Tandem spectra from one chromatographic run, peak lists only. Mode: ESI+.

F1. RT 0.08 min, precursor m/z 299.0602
103.0745 100
135.1162 77
83.0850 74
95.0851 70
117.0897 63
57.0695 48
227.2215 47
121.1000 46
253.1938 45
221.9983 42

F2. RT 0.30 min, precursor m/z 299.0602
103.0749 100
69.0698 40
83.0850 39
61.0896 36
113.9777 36
50.9645 36
179.0025 35
96.9595 35
211.2379 34
81.0696 33

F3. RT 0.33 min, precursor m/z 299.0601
103.0748 100
97.1001 85
85.1002 83
109.1006 75
117.0908 74
125.0945 66
81.0696 58
71.0850 56
135.1156 53
142.8698 53

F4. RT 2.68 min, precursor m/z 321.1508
321.1514 100
303.1410 74
303.0978 3
289.1181 2

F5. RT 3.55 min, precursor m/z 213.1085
213.1084 100
185.0949 1
119.0600 1
94.0645 1
157.1008 1
120.0635 1
185.0602 1
171.0811 1

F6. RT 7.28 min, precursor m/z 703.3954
702.3954 100
703.3977 76

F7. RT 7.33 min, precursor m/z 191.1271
145.1010 100
149.0954 58
173.0952 55
163.1109 55
163.0747 46
131.0847 44
173.0596 31
149.0223 29

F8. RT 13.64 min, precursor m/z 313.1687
313.1693 100
189.0782 1

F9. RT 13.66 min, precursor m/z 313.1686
313.1694 100
189.0783 1

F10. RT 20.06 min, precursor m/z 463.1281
403.2827 100
117.0547 62
348.1021 43
144.1857 40
256.2646 36
144.9714 36
332.9407 34
204.9166 34
159.1162 33
93.0697 33

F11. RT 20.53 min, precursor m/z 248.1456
248.1460 100
233.0950 1
225.0415 1
233.1305 1
230.1181 1

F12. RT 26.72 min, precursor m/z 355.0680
91.0569 100
355.0685 66
285.0089 64
303.0190 48
268.9778 30
286.9882 26
304.9977 8
114.0726 8
73.0465 6
179.1543 3

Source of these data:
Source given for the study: environmental samples
Mass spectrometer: LTQ Orbitrap Elite
Preparation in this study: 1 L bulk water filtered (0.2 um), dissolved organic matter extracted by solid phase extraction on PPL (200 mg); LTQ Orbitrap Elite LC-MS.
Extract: solid phase extraction, PPL 200 mg
Material: bulk seawater dissolved organic matter
Dataset: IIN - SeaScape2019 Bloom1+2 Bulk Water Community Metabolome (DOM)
